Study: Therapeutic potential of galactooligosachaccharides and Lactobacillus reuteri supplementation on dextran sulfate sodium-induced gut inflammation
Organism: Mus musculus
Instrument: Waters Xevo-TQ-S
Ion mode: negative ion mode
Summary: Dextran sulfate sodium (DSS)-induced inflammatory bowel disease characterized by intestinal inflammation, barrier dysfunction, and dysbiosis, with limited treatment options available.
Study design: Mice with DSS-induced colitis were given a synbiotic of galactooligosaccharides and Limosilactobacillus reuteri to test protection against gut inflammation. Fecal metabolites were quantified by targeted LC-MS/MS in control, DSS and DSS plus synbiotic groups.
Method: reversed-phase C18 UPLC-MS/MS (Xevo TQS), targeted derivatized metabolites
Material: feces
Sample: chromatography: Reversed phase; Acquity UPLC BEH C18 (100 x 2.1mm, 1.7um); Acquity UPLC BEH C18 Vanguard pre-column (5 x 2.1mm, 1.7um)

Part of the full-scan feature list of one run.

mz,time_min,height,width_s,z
292.000,4.84,1.5e5,4,-
286.900,4.85,7.7e4,4,-
286.000,4.86,1.2e6,5,1
222.000,4.90,2.0e4,1,-
222.000,5.00,6.8e4,3,-
286.000,5.04,7.0e3,2,-
222.000,5.16,1.3e7,4,-
286.900,5.26,1.7e3,2,-
